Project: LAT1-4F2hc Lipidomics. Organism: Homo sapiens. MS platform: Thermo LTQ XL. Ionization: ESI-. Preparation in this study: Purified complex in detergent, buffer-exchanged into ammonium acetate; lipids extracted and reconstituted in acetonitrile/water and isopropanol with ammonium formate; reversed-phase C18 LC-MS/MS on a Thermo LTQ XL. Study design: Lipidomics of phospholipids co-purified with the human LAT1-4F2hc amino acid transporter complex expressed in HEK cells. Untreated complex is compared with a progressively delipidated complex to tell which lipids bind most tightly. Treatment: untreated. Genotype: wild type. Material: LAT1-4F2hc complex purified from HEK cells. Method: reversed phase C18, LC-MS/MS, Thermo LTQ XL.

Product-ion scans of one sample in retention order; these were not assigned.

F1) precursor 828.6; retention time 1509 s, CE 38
Masse 281.2 Int. 100.0
Masse 367.4 Int. 73.4
Masse 564.4 Int. 23.9
Masse 734.3 Int. 11.6
Masse 741.6 Int. 4.4
Masse 760.6 Int. 7.7
Masse 768.6 Int. 5.5
Masse 770.5 Int. 4.5

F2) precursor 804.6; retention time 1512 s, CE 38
Masse 744.0 Int. 14.7
Masse 744.6 Int. 100.0

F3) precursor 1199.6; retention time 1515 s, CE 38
Masse 1163.6 Int. 100.0

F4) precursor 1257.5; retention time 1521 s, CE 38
Masse 1163.6 Int. 11.9
Masse 1199.5 Int. 13.6
Masse 1221.5 Int. 100.0

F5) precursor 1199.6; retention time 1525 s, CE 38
Masse 1163.5 Int. 100.0

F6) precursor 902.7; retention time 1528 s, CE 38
Masse 842.6 Int. 100.0

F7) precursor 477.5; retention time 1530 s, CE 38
Masse 281.2 Int. 23.1
Masse 340.6 Int. 28.0
Masse 341.3 Int. 43.9
Masse 348.9 Int. 20.3
Masse 351.0 Int. 17.8
Masse 408.8 Int. 43.9
Masse 433.2 Int. 19.7
Masse 449.4 Int. 13.9
Masse 459.5 Int. 67.9
Masse 461.2 Int. 100.0

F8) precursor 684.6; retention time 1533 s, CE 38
Masse 548.6 Int. 100.0
Masse 557.9 Int. 8.6
Masse 558.7 Int. 57.2
Masse 564.6 Int. 9.9
Masse 566.6 Int. 15.5
Masse 568.5 Int. 20.1
Masse 616.2 Int. 42.4
Masse 616.8 Int. 46.9
Masse 637.7 Int. 24.2
Masse 648.5 Int. 49.6

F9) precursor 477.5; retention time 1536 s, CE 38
Masse 272.9 Int. 30.4
Masse 281.4 Int. 29.2
Masse 340.8 Int. 74.7
Masse 341.5 Int. 30.7
Masse 348.9 Int. 44.5
Masse 350.8 Int. 26.4
Masse 408.7 Int. 73.6
Masse 459.6 Int. 38.6
Masse 460.6 Int. 25.8
Masse 461.4 Int. 100.0

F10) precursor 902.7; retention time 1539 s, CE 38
Masse 842.6 Int. 100.0
Masse 866.5 Int. 6.0

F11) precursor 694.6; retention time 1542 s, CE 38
Masse 648.6 Int. 100.0

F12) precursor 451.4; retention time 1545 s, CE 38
Masse 266.8 Int. 11.6
Masse 324.7 Int. 61.6
Masse 330.8 Int. 10.6
Masse 332.7 Int. 18.2
Masse 334.8 Int. 32.2
Masse 382.7 Int. 32.3
Masse 383.4 Int. 18.4
Masse 409.3 Int. 13.7
Masse 433.5 Int. 100.0
Masse 434.5 Int. 36.4

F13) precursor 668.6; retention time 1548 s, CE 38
Masse 464.9 Int. 4.4
Masse 532.6 Int. 58.8
Masse 540.6 Int. 8.7
Masse 542.4 Int. 4.6
Masse 543.0 Int. 6.6
Masse 598.4 Int. 4.6
Masse 599.8 Int. 17.1
Masse 600.6 Int. 100.0
Masse 622.5 Int. 7.4
Masse 632.4 Int. 4.4

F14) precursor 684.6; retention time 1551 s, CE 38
Masse 548.7 Int. 35.7
Masse 558.6 Int. 43.7
Masse 566.5 Int. 17.7
Masse 568.7 Int. 17.9
Masse 616.0 Int. 8.5
Masse 616.8 Int. 36.8
Masse 637.9 Int. 5.9
Masse 640.3 Int. 4.6
Masse 648.6 Int. 100.0
Masse 666.9 Int. 6.4

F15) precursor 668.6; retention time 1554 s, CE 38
Masse 532.1 Int. 12.9
Masse 532.7 Int. 56.2
Masse 540.6 Int. 14.0
Masse 542.7 Int. 15.7
Masse 599.2 Int. 5.5
Masse 600.1 Int. 20.9
Masse 600.7 Int. 100.0
Masse 622.3 Int. 9.7
Masse 622.9 Int. 6.6
Masse 648.2 Int. 4.9

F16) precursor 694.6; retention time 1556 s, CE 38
Masse 648.6 Int. 100.0

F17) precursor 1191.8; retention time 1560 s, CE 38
Masse 417.3 Int. 51.7
Masse 435.3 Int. 80.1
Masse 436.3 Int. 6.6
Masse 491.3 Int. 4.3
Masse 571.3 Int. 12.7
Masse 699.4 Int. 100.0
Masse 700.6 Int. 11.5
Masse 755.5 Int. 11.6
Masse 773.5 Int. 15.9
Masse 835.5 Int. 28.0

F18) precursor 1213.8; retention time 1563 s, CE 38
Masse 417.3 Int. 11.5
Masse 593.3 Int. 54.8
Masse 594.4 Int. 7.1
Masse 773.6 Int. 35.4
Masse 774.7 Int. 7.0
Masse 857.5 Int. 100.0
Masse 858.6 Int. 28.8
Masse 931.4 Int. 13.7
Masse 949.5 Int. 8.5

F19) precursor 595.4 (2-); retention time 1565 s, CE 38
Masse 281.3 Int. 100.0
Masse 282.3 Int. 11.8
Masse 417.3 Int. 21.4
Masse 463.5 Int. 23.9
Masse 909.4 Int. 26.9
Masse 910.6 Int. 8.2

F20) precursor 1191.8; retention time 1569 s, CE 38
Masse 417.4 Int. 44.7
Masse 435.3 Int. 73.8
Masse 436.4 Int. 4.8
Masse 491.3 Int. 4.7
Masse 571.3 Int. 13.5
Masse 699.4 Int. 100.0
Masse 700.5 Int. 12.0
Masse 755.5 Int. 6.8
Masse 773.6 Int. 16.7
Masse 835.4 Int. 28.0

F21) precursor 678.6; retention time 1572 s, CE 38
Masse 474.9 Int. 5.4
Masse 542.0 Int. 15.5
Masse 542.8 Int. 23.0
Masse 550.6 Int. 4.7
Masse 552.7 Int. 8.3
Masse 560.7 Int. 49.3
Masse 562.5 Int. 68.9
Masse 610.0 Int. 11.5
Masse 610.7 Int. 35.5
Masse 632.6 Int. 100.0

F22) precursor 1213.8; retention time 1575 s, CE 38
Masse 417.2 Int. 11.1
Masse 593.3 Int. 54.1
Masse 594.4 Int. 7.6
Masse 773.5 Int. 34.2
Masse 774.6 Int. 8.5
Masse 857.5 Int. 100.0
Masse 858.6 Int. 27.8
Masse 931.5 Int. 16.2
Masse 932.7 Int. 5.1
Masse 949.5 Int. 9.2

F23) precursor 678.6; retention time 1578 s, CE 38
Masse 474.8 Int. 4.2
Masse 542.2 Int. 15.6
Masse 542.8 Int. 32.9
Masse 550.8 Int. 10.7
Masse 552.6 Int. 9.9
Masse 558.6 Int. 6.3
Masse 560.6 Int. 49.2
Masse 562.5 Int. 71.1
Masse 610.6 Int. 58.1
Masse 632.7 Int. 100.0

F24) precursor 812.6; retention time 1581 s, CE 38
Masse 281.3 Int. 100.0
Masse 365.4 Int. 5.9
Masse 530.4 Int. 5.6
Masse 548.4 Int. 31.7
Masse 744.0 Int. 6.0
Masse 744.7 Int. 16.4

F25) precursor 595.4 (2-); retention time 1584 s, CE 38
Masse 281.2 Int. 100.0
Masse 282.3 Int. 13.8
Masse 417.3 Int. 22.1
Masse 463.3 Int. 16.7
Masse 464.0 Int. 5.8
Masse 526.8 Int. 10.3
Masse 909.5 Int. 28.5
Masse 910.5 Int. 11.6

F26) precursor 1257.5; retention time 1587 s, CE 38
Masse 1163.5 Int. 12.0
Masse 1185.6 Int. 4.3
Masse 1199.5 Int. 9.3
Masse 1221.4 Int. 100.0

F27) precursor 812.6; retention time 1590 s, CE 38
Masse 281.3 Int. 100.0
Masse 530.5 Int. 6.9
Masse 548.6 Int. 31.9
Masse 676.5 Int. 7.2
Masse 744.5 Int. 43.5
Masse 754.6 Int. 6.2

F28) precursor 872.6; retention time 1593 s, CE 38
Masse 281.2 Int. 7.3
Masse 367.4 Int. 11.3
Masse 503.4 Int. 19.5
Masse 521.4 Int. 5.4
Masse 785.5 Int. 100.0
Masse 786.6 Int. 4.7
Masse 804.4 Int. 8.6
Masse 812.8 Int. 7.2
Masse 813.7 Int. 6.1
Masse 814.6 Int. 8.0

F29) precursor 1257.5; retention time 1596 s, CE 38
Masse 1163.5 Int. 13.0
Masse 1199.4 Int. 11.6
Masse 1221.4 Int. 100.0

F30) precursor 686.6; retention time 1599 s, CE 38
Masse 253.3 Int. 10.7
Masse 482.8 Int. 8.2
Masse 549.9 Int. 21.8
Masse 550.8 Int. 100.0
Masse 558.6 Int. 20.0
Masse 559.3 Int. 16.6
Masse 560.7 Int. 63.7
Masse 570.6 Int. 12.8
Masse 617.6 Int. 10.6
Masse 618.6 Int. 92.9
